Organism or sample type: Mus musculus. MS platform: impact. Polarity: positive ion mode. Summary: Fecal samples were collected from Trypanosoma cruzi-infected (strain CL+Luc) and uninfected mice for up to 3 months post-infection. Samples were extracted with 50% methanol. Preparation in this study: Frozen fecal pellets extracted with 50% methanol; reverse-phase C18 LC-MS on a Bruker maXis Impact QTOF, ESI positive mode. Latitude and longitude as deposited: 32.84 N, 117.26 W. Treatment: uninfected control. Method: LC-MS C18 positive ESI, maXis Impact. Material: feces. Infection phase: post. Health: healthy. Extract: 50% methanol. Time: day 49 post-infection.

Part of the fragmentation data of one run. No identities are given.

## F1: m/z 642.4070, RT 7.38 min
# m/z	Abund %
117.096	2.5
131.075	13.4
165.096	28.2
166.100	2.6
199.027	4.9
429.371	3.3
469.366	37.3
470.369	7.8
539.277	2.8
557.282	3.6
606.397	24.5
606.898	17.4
607.399	8.5
642.409	100.0

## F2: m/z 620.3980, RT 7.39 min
# m/z	Abund %
103.083	1.2
117.095	1.9
131.075	16.8
190.956	1.4
201.097	1.7
371.215	1.4
540.020	1.5
584.384	27.4
584.888	17.6
585.384	7.9
585.891	1.8
617.411	3.4
618.414	1.2
620.395	100.0

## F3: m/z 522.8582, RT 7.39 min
# m/z	Abund %
86.101	4.5
104.113	15.0
125.003	4.8
184.077	100.0
185.080	5.6
331.178	5.2
341.308	5.3
353.311	2.9
447.255	4.1
489.826	3.0
496.337	6.8
496.835	4.6
505.298	2.8
506.362	4.0

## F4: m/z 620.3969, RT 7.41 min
# m/z	Abund %
103.081	1.7
131.076	11.1
175.138	2.0
189.118	1.2
259.143	1.9
353.200	3.1
371.214	2.1
385.226	1.3
584.385	19.9
584.889	11.2
585.387	4.5
585.888	2.0
617.380	1.4
620.396	100.0

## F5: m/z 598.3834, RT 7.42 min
# m/z	Abund %
103.081	1.6
131.076	14.8
175.139	2.0
230.120	1.7
233.178	1.2
247.162	1.4
279.232	1.8
462.264	1.5
562.320	1.8
562.374	22.2
562.873	11.7
563.371	5.4
563.877	2.2
598.384	100.0

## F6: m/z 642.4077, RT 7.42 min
# m/z	Abund %
117.097	3.8
131.075	8.0
165.095	18.1
175.136	1.7
199.028	1.4
469.366	23.2
470.371	4.6
539.270	2.1
557.280	2.2
606.400	13.5
606.898	6.2
607.403	4.2
613.912	1.9
642.408	100.0

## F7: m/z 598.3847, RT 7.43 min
# m/z	Abund %
103.082	2.4
117.097	2.9
131.076	12.5
175.138	2.1
230.122	2.3
279.235	2.5
327.176	1.0
533.352	1.0
562.373	16.7
562.873	13.5
563.379	4.7
563.879	2.1
569.386	1.8
598.383	100.0

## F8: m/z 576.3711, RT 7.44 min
# m/z	Abund %
117.095	2.1
131.075	11.9
132.077	2.6
147.121	1.5
161.138	2.2
175.140	1.7
230.120	1.4
259.141	2.0
540.358	25.2
540.861	16.2
541.361	6.3
541.863	1.7
573.359	2.7
576.370	100.0

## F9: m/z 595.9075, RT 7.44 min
# m/z	Abund %
103.044	17.5
103.082	15.2
115.080	11.4
117.095	15.2
131.075	66.4
151.079	22.0
175.136	15.1
361.185	11.6
562.370	100.0
562.874	78.0
563.374	19.1
569.382	13.0
569.882	14.1
593.357	12.8

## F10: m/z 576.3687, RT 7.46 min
# m/z	Abund %
99.086	1.7
117.098	4.0
131.075	7.7
175.139	2.3
223.133	1.3
233.180	1.2
505.321	1.1
540.358	13.5
540.813	1.2
540.861	8.8
541.364	3.8
541.870	1.8
547.366	2.8
576.370	100.0

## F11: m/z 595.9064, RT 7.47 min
# m/z	Abund %
103.082	16.7
117.094	45.7
131.076	55.2
175.135	40.7
233.178	16.4
303.144	16.7
361.185	25.0
457.328	16.8
535.309	17.4
562.372	100.0
562.877	44.9
563.377	19.9
569.384	29.8
593.363	18.7

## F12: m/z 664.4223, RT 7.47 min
# m/z	Abund %
117.096	3.0
131.075	4.4
157.110	2.1
175.137	4.7
233.179	2.4
319.142	1.9
331.210	2.0
628.414	2.7
628.911	2.3
635.408	2.3
635.929	2.0
661.441	2.0
662.389	2.1
664.421	100.0

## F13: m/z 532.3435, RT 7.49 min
# m/z	Abund %
131.077	6.0
201.100	1.7
230.123	2.9
313.197	1.3
331.209	1.7
389.249	1.5
403.233	1.8
447.287	1.4
496.335	44.6
496.834	24.4
497.334	11.7
497.834	2.5
498.334	1.3
532.342	100.0

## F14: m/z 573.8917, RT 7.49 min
# m/z	Abund %
87.051	28.5
99.087	20.2
103.043	20.8
117.096	49.6
131.074	40.4
175.138	45.6
433.247	25.2
540.360	100.0
540.859	60.8
547.363	46.1
547.872	23.7
549.323	32.3
570.383	27.3
572.334	38.3

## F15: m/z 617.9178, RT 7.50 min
# m/z	Abund %
117.096	57.8
131.075	49.0
165.097	44.5
175.137	64.6
233.179	40.8
289.131	31.2
405.209	32.0
584.381	90.7
584.881	46.8
591.392	100.0
591.892	36.0
614.405	70.8
614.914	48.4
616.338	41.9

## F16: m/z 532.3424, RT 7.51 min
# m/z	Abund %
103.082	1.5
117.097	1.5
131.077	7.3
132.077	1.3
201.101	1.8
230.119	2.2
385.226	1.3
389.253	1.4
467.311	1.1
496.332	37.7
496.833	27.3
497.333	7.9
497.844	1.5
532.343	100.0

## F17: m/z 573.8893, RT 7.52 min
# m/z	Abund %
117.095	90.1
131.077	33.5
175.138	42.1
276.065	24.9
317.159	31.6
375.200	56.2
433.242	41.4
491.283	27.0
540.360	83.9
540.858	62.2
547.363	100.0
547.866	33.0
549.327	38.2
572.331	30.5

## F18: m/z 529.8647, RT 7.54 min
# m/z	Abund %
131.075	18.0
133.091	4.9
142.944	7.1
189.117	6.4
496.331	100.0
496.835	48.9
497.335	9.3
497.831	6.7
527.373	4.8

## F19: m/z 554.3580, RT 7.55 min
# m/z	Abund %
87.049	1.6
89.066	2.0
99.085	2.1
117.097	4.3
131.074	1.7
331.176	1.8
389.217	2.1
447.259	2.2
490.824	1.8
518.347	3.8
518.845	3.3
525.353	5.0
525.848	2.5
554.356	100.0

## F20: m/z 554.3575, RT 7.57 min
# m/z	Abund %
87.049	1.4
115.081	1.2
117.097	2.0
131.073	1.4
175.138	1.9
331.176	1.3
389.217	2.1
447.273	1.2
518.339	2.1
518.844	1.4
525.354	4.3
525.856	3.4
526.360	1.5
554.356	100.0

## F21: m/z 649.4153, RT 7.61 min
# m/z	Abund %
89.063	1.9
117.096	3.2
131.075	16.0
157.108	2.0
327.181	1.7
385.234	1.6
541.285	2.4
613.407	21.7
613.905	13.8
614.401	5.4
614.904	1.6
647.393	2.2
647.448	2.0
649.417	100.0

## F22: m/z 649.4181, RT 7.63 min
# m/z	Abund %
117.097	2.0
131.076	11.1
132.078	1.6
175.137	2.6
189.117	1.9
213.972	1.7
233.185	1.6
521.303	1.5
613.406	13.9
613.905	12.4
614.403	2.1
646.408	1.5
647.430	1.5
649.418	100.0

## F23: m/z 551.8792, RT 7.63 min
# m/z	Abund %
117.059	32.1
117.095	81.5
131.076	43.4
313.206	39.0
331.182	42.2
389.217	55.4
403.235	35.4
447.296	45.4
505.297	67.1
506.306	30.9
518.354	50.2
525.359	100.0
525.850	32.5
548.364	40.6

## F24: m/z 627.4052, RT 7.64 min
# m/z	Abund %
103.082	2.0
117.097	3.3
131.075	10.6
132.078	1.3
175.137	2.2
591.392	15.0
591.898	10.1
592.392	3.0
592.886	1.5
625.402	1.3
627.404	100.0

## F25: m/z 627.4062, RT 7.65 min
# m/z	Abund %
99.087	1.0
103.042	1.2
103.082	1.9
117.095	3.1
131.075	5.5
186.128	1.5
233.179	1.1
335.193	1.0
348.289	1.3
361.185	1.2
591.394	8.5
591.892	3.8
592.402	5.9
627.403	100.0

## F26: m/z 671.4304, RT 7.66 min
# m/z	Abund %
117.097	5.4
131.077	2.6
175.137	4.3
233.178	2.1
333.161	1.4
348.290	2.5
371.243	1.7
449.242	1.9
507.282	1.4
565.324	1.3
635.426	2.8
635.921	1.9
642.433	1.3
671.429	100.0

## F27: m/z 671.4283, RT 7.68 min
# m/z	Abund %
117.094	2.6
131.075	2.1
175.138	3.6
233.178	2.1
313.200	1.7
348.295	2.3
389.253	1.9
447.296	1.6
449.241	1.5
507.278	1.7
565.324	1.5
635.390	2.0
642.925	2.0
671.430	100.0

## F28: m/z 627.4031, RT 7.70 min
# m/z	Abund %
87.049	1.7
103.045	1.7
117.096	4.6
175.138	3.1
233.179	1.7
313.201	1.7
361.189	1.5
419.226	1.9
477.270	1.4
591.393	1.2
593.351	1.5
598.404	1.7
598.904	1.2
627.404	100.0

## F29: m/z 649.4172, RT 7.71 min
# m/z	Abund %
103.044	1.8
117.096	4.6
175.139	2.5
347.172	1.2
371.243	1.3
405.211	1.9
471.382	3.5
521.291	1.4
620.408	2.0
620.920	1.9
621.422	1.5
637.383	1.9
647.425	1.9
649.418	100.0

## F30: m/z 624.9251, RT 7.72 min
# m/z	Abund %
117.095	28.2
157.127	15.5
175.139	38.9
233.178	16.7
361.185	15.1
389.255	18.8
419.229	17.4
477.270	33.6
535.317	14.3
540.003	16.2
598.402	17.6
621.418	22.4
622.029	100.0
623.029	30.9

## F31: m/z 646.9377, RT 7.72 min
# m/z	Abund %
103.045	30.5
108.092	32.1
175.137	35.4
233.178	39.8
405.213	35.8
471.383	78.6
472.384	44.4
521.297	30.0
613.405	60.7
620.910	43.3
637.391	32.3
643.425	100.0
643.930	51.4
645.423	30.2

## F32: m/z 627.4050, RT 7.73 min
# m/z	Abund %
103.042	1.1
117.096	2.2
147.071	1.1
157.110	1.0
175.138	1.6
233.179	1.6
361.188	1.6
389.254	1.1
419.226	1.9
591.390	1.2
593.350	1.7
598.404	2.1
598.907	1.8
627.404	100.0

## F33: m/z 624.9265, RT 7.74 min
# m/z	Abund %
103.043	18.3
117.094	36.5
175.137	24.1
419.229	14.6
477.272	23.3
535.307	13.3
540.007	12.2
593.350	14.7
598.392	17.1
598.904	13.2
621.422	26.5
622.030	100.0
622.424	10.8
623.038	20.3

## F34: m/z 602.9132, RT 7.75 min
# m/z	Abund %
103.043	42.0
117.097	100.0
161.086	29.5
165.097	54.4
175.137	75.9
317.163	28.3
375.201	28.7
389.247	34.8
433.247	53.4
549.321	43.9
576.383	67.5
576.894	32.1
599.404	28.1
601.354	35.6

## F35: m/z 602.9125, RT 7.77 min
# m/z	Abund %
81.036	27.8
99.086	28.7
131.077	30.2
165.096	49.9
175.137	79.3
313.197	24.6
375.199	69.0
433.252	39.3
491.282	49.1
549.322	41.0
569.380	44.7
576.388	100.0
576.893	52.3
577.395	28.5

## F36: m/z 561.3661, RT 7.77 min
# m/z	Abund %
117.097	2.0
131.078	5.3
447.284	2.8
525.352	40.7
525.856	26.1
526.357	9.5
526.854	2.5
558.027	4.0
558.360	7.2
558.688	3.7
559.330	2.3
559.393	2.2
561.364	100.0

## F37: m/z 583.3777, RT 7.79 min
# m/z	Abund %
117.097	2.6
131.075	1.6
157.103	1.7
175.139	2.7
331.174	2.0
389.219	1.8
447.260	3.5
528.020	1.5
547.368	2.1
547.864	1.7
554.374	6.3
554.878	3.1
555.369	2.2
583.376	100.0

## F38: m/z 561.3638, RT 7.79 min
# m/z	Abund %
117.097	6.3
131.076	9.9
447.310	3.3
525.349	36.6
525.856	26.1
526.353	12.0
558.026	15.5
558.360	17.2
558.701	6.4
559.385	9.2
561.363	100.0

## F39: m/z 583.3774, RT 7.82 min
# m/z	Abund %
117.061	1.4
117.097	2.8
175.137	2.9
233.180	1.3
389.217	1.9
429.246	1.1
447.263	1.7
505.299	2.2
547.365	1.4
554.376	4.9
554.876	3.1
555.378	1.6
563.341	1.2
583.377	100.0

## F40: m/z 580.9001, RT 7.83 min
# m/z	Abund %
99.087	17.9
117.058	37.5
117.095	18.2
145.094	17.0
175.138	32.1
313.209	20.2
331.172	17.9
339.289	19.3
389.219	33.3
447.264	38.1
505.324	23.4
554.375	100.0
554.869	32.4
563.335	27.3

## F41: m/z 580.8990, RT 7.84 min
# m/z	Abund %
99.086	27.4
117.061	23.0
117.094	72.6
131.073	23.0
175.138	60.4
233.177	33.0
339.296	34.6
389.217	53.2
447.258	32.4
448.258	29.4
505.299	43.5
554.370	100.0
554.884	70.4
563.340	34.1

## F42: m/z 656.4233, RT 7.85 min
# m/z	Abund %
103.081	2.2
108.092	1.6
117.094	3.1
131.075	6.9
175.139	2.7
233.174	1.9
371.245	1.8
620.410	7.8
620.915	5.3
621.422	2.4
627.413	1.9
653.382	1.5
654.405	1.8
656.425	100.0

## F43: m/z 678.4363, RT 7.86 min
# m/z	Abund %
117.096	2.7
131.074	3.6
133.091	1.5
157.110	2.4
157.128	4.4
175.136	4.3
405.208	2.4
505.336	1.7
642.429	3.0
642.925	2.3
643.423	1.7
649.940	2.2
676.424	1.8
678.435	100.0

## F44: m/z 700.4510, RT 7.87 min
# m/z	Abund %
103.044	1.7
117.096	4.7
131.074	2.5
157.127	1.3
175.138	4.9
233.179	1.9
306.283	1.4
449.236	1.3
507.276	2.2
565.320	1.5
623.360	1.5
671.450	2.5
681.410	1.3
700.451	100.0

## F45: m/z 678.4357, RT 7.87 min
# m/z	Abund %
99.083	1.8
103.044	1.5
117.096	5.3
118.100	1.5
131.075	2.1
175.136	2.4
186.127	2.1
233.179	1.9
347.174	1.4
521.295	1.9
642.431	2.9
642.930	2.0
649.933	1.6
678.437	100.0

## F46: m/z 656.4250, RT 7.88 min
# m/z	Abund %
87.050	1.3
117.096	5.6
131.075	2.9
175.135	2.6
186.129	1.2
233.177	1.9
361.184	1.8
477.264	1.4
596.059	1.3
596.388	1.6
620.414	4.2
620.923	2.1
627.415	1.3
656.424	100.0

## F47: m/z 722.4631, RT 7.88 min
# m/z	Abund %
99.085	2.2
103.046	2.4
117.096	6.6
157.109	2.5
175.138	4.2
180.097	1.8
233.181	2.4
308.298	1.7
319.142	2.8
435.224	2.0
551.317	2.0
609.349	2.5
693.451	2.2
722.464	100.0

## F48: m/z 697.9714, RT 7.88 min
# m/z	Abund %
103.044	20.7
117.095	81.2
175.137	38.5
186.128	21.9
233.173	21.9
333.158	19.2
389.253	18.0
391.194	28.9
449.240	34.9
565.327	22.2
671.441	24.5
671.947	21.1
694.464	100.0
694.963	60.3

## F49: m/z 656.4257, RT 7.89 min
# m/z	Abund %
99.088	1.7
117.096	4.7
175.137	2.4
233.179	1.7
313.203	2.0
331.211	1.7
389.254	1.8
419.226	2.2
477.270	1.8
620.415	2.0
627.420	2.4
627.922	2.2
651.388	2.4
656.425	100.0

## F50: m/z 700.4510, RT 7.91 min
# m/z	Abund %
115.079	2.5
117.096	5.0
131.075	2.0
175.136	4.0
186.131	1.7
233.178	3.4
333.157	1.3
389.254	2.2
391.192	1.8
447.293	2.2
449.244	1.4
671.449	1.9
681.403	2.4
700.452	100.0

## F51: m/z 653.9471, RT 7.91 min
# m/z	Abund %
99.086	30.0
103.044	30.0
108.092	27.8
115.081	27.9
117.096	100.0
157.126	40.8
175.138	89.8
233.178	42.6
361.187	30.3
389.253	38.8
477.268	43.8
535.317	46.6
627.420	51.3
627.930	31.3

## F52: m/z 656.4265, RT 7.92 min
# m/z	Abund %
103.044	1.6
117.097	3.8
175.138	3.3
313.203	1.1
361.184	1.6
419.228	2.3
447.294	1.4
477.273	1.5
535.305	1.2
620.917	1.5
627.427	1.9
627.926	1.6
651.397	1.8
656.425	100.0

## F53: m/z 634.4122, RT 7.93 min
# m/z	Abund %
103.046	1.2
115.081	1.2
117.096	3.2
175.136	1.7
233.179	2.0
313.201	1.4
389.250	1.2
433.240	1.4
491.282	1.6
598.404	1.4
605.412	2.1
605.907	1.3
607.371	1.2
634.412	100.0

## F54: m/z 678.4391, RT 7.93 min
# m/z	Abund %
99.085	1.5
117.098	3.6
131.075	1.6
157.126	1.9
175.137	3.1
233.181	2.4
347.172	2.3
389.255	1.9
405.210	1.7
447.292	1.7
579.334	2.1
637.380	1.7
649.429	2.1
678.438	100.0

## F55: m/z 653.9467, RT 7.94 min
# m/z	Abund %
103.043	28.9
117.097	100.0
157.127	24.0
175.137	72.0
205.110	27.3
361.186	33.4
389.252	36.4
419.228	38.6
477.270	51.7
535.313	27.9
593.351	38.9
627.423	40.6
650.440	34.8
651.393	41.9

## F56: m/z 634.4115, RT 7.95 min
# m/z	Abund %
103.044	1.4
117.096	2.5
175.137	2.7
233.178	1.2
255.158	1.3
317.165	1.4
375.201	2.4
433.245	1.1
491.286	1.6
549.320	1.2
598.907	1.7
605.410	2.7
607.366	1.5
634.411	100.0

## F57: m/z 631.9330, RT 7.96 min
# m/z	Abund %
87.049	46.4
103.044	42.6
117.096	100.0
157.127	59.3
175.138	93.8
233.178	63.3
375.201	49.9
433.243	67.7
447.298	50.1
491.281	38.9
549.322	46.4
605.416	80.4
605.915	57.6
628.421	75.6

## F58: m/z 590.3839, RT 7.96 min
# m/z	Abund %
117.097	4.3
131.074	5.6
175.137	3.9
389.255	2.5
411.363	5.4
505.331	1.9
532.685	3.8
554.372	39.2
554.876	23.6
555.373	11.0
555.881	2.9
563.380	2.3
587.391	2.4
590.385	100.0

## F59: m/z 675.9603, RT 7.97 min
# m/z	Abund %
117.096	44.2
131.076	25.2
157.109	25.9
175.137	33.0
233.178	19.0
331.217	12.9
405.213	14.7
521.297	19.1
637.383	21.7
642.435	14.6
671.944	19.2
672.449	100.0
672.949	36.9
673.452	15.7

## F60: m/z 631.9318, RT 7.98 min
# m/z	Abund %
103.044	32.1
117.097	100.0
157.107	41.1
157.127	40.0
175.138	48.5
313.200	42.9
353.232	40.4
375.202	85.4
389.253	33.3
605.410	74.4
605.909	38.8
628.428	59.8
628.917	33.5
629.438	34.2
